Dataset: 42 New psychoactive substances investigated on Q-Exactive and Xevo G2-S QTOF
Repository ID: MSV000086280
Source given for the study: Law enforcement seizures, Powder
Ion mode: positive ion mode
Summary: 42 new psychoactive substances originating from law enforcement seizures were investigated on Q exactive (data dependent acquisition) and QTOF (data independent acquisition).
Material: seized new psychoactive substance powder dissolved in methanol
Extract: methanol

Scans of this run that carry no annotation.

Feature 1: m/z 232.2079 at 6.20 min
86.097 4
131.086 8
159.117 9
170.097 4
185.120 28
186.128 24
187.112 23
214.159 100
215.162 19

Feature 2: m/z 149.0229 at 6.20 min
59.050 4
64.928 23
73.066 5
82.015 4
86.994 5
87.045 4
89.060 26
100.025 17
105.004 7
105.955 5
110.010 5
118.037 5
123.965 100
124.969 4
128.019 38
146.032 8
146.982 5
149.023 16

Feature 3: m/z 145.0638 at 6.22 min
62.930 17
64.928 5
103.957 8
105.955 3
121.966 100
123.965 41

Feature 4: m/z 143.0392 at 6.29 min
59.061 3
62.930 14
70.014 5
79.019 24
88.024 18
103.957 8
121.966 100

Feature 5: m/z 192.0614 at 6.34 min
59.050 9
82.014 5
86.994 7
100.025 15
105.004 8
110.009 13
118.035 4
128.019 100
129.020 17
130.018 12
146.030 21
147.031 3
151.035 8

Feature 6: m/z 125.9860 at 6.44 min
81.071 12
84.961 14
86.061 4
106.066 4
124.040 5
124.078 22
124.089 100

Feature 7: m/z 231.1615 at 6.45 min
131.086 7
159.117 8
185.120 27
186.128 23
187.112 21
214.159 100
215.162 11

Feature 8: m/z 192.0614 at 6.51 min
59.050 10
82.014 5
86.994 6
100.025 16
105.004 8
110.009 12
118.035 4
128.019 100
129.022 15
130.017 13
146.030 22
147.031 4
151.035 7

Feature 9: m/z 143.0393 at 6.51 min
59.061 3
62.930 14
79.019 11
88.024 9
103.957 7
121.966 100

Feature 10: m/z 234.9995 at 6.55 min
101.061 22
111.045 4
112.062 3
132.090 5
145.021 3
152.949 14
155.072 4
160.122 7
170.958 34
173.015 4
173.083 6
185.122 12
186.127 37
187.131 23
188.117 7
194.100 15
195.103 3
215.162 100
216.168 8
217.111 15
233.173 46

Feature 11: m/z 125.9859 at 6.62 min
81.071 14
84.956 4
84.961 16
106.066 4
124.078 19
124.089 100

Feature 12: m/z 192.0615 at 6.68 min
59.050 10
82.015 4
86.994 8
100.025 13
105.005 7
110.010 13
118.037 5
128.019 100
129.022 17
130.018 12
146.030 23
147.033 4
151.035 7

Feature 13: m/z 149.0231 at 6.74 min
64.928 25
82.015 4
86.994 5
87.045 4
89.060 23
100.025 13
105.005 7
105.955 5
118.037 7
123.965 100
124.969 5
128.019 38
146.030 8
146.980 7
149.023 11

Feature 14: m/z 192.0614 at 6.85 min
59.050 10
82.014 6
86.994 8
100.025 15
105.004 7
110.010 13
118.035 5
128.019 100
129.022 17
130.018 12
146.030 24
147.031 4
151.035 8

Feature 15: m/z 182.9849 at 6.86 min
72.938 7
84.960 100
90.949 4
95.087 4
98.985 29
102.972 17
107.087 3
113.964 54
123.082 9
125.988 9
127.017 11
131.974 21
141.960 7
143.997 21
159.969 14
162.009 3

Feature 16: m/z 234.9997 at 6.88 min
59.050 6
101.060 52
132.089 7
148.840 7
152.950 30
155.072 8
160.122 12
170.958 72
173.082 12
186.123 50
187.133 21
188.117 14
194.099 32
215.163 100
216.179 7
217.110 31
233.177 41

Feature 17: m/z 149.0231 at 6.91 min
64.928 19
73.066 3
82.015 3
86.994 5
89.060 23
100.025 16
105.004 7
105.955 6
110.010 5
118.037 4
123.965 100
124.969 5
128.019 37
146.030 7
146.982 7
149.023 12

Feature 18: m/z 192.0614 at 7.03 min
59.050 10
82.015 5
86.994 7
100.025 16
105.004 7
110.009 12
118.035 5
128.019 100
129.022 17
130.018 12
146.030 23
147.033 4
151.035 8

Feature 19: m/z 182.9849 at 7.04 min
72.938 4
84.960 100
93.071 3
95.087 4
98.985 28
102.972 15
107.087 3
113.964 62
120.982 4
123.082 11
125.061 5
125.987 14
127.017 13
131.974 24
141.961 8
143.997 21
155.048 4
159.969 18
165.092 3
167.108 3

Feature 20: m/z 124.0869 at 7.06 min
79.019 15
81.071 2
83.062 2
84.961 3
88.024 15
106.067 5
122.097 70
124.087 100

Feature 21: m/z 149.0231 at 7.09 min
59.050 3
64.928 24
73.066 4
86.994 5
89.060 23
100.025 13
105.005 7
105.955 6
110.010 4
118.036 5
123.965 100
124.970 5
128.019 36
146.032 9
146.982 7
149.023 12

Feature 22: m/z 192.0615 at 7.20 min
59.050 9
82.015 6
86.994 8
100.025 15
105.005 7
110.009 13
118.037 6
128.019 100
129.022 16
130.018 11
146.030 23
147.031 4
151.035 8

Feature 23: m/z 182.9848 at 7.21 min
56.966 3
72.938 4
81.071 3
84.960 100
90.949 5
95.087 3
98.985 31
99.045 3
102.972 20
107.086 3
113.964 55
120.982 4
121.102 3
123.082 12
125.988 9
127.017 12
131.974 23
141.959 14
143.997 28
159.969 14
165.093 4

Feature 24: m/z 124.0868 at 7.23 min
56.966 4
79.019 13
88.024 12
106.067 5
122.097 72
124.087 100

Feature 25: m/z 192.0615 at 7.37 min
59.050 10
82.014 6
86.994 7
100.025 16
105.004 8
110.010 11
118.035 5
128.019 100
129.022 15
130.018 12
146.030 21
147.031 4
148.029 3
151.035 7

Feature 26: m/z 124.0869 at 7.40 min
56.966 6
79.019 13
83.062 3
84.961 6
88.025 17
106.067 6
122.097 76
124.087 100

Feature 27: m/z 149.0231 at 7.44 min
64.929 22
73.066 3
86.994 5
87.046 4
89.061 20
100.026 15
105.005 7
105.955 7
110.010 4
118.037 5
123.965 100
124.969 6
128.021 31
146.030 9
146.981 6
149.023 9

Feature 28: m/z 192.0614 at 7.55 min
59.050 9
82.014 5
86.994 7
100.025 16
105.005 8
110.010 12
118.035 5
128.019 100
129.022 15
130.019 11
146.030 22
147.031 3
151.035 8

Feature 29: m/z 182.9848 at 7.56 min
56.943 3
72.939 8
84.960 100
92.114 3
97.970 3
98.985 33
102.971 16
113.965 53
121.102 4
123.082 8
125.988 8
127.017 13
131.975 24
141.961 11
143.999 16
159.969 14

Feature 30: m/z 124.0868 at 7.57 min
56.966 6
79.018 19
83.062 3
84.961 5
88.025 9
92.117 5
106.066 3
122.097 87
124.087 100

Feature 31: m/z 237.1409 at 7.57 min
192.081 17
193.086 5
194.096 100
195.100 18

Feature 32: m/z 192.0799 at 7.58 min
59.050 8
68.983 3
82.014 6
86.993 8
100.025 15
105.004 7
110.009 15
118.035 4
128.019 100
129.020 15
130.017 13
146.030 20
151.035 9
192.081 51

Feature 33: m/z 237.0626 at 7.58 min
192.081 19
193.086 5
194.096 100
195.100 17

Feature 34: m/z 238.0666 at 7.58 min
192.081 19
193.086 5
194.096 100
195.100 20

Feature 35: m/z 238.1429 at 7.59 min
192.081 17
193.086 5
194.097 100
195.100 19

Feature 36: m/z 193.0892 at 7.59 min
59.050 5
82.015 11
86.994 8
100.026 15
105.004 3
110.010 16
112.007 3
128.019 100
129.022 15
130.017 24
146.021 3
146.030 17
151.037 5
193.087 23

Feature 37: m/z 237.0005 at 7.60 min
192.081 19
193.086 4
194.096 100
195.100 17
220.075 3

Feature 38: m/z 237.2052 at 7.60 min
192.081 18
193.086 4
194.097 100
195.100 17

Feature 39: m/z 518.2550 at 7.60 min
62.076 3
78.895 5
193.086 5
194.100 32
236.732 4
237.102 100
238.109 16
318.842 4
331.710 4
429.670 4

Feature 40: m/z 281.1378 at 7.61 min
192.081 8
194.096 54
195.100 7
237.079 5
237.102 100
238.106 12
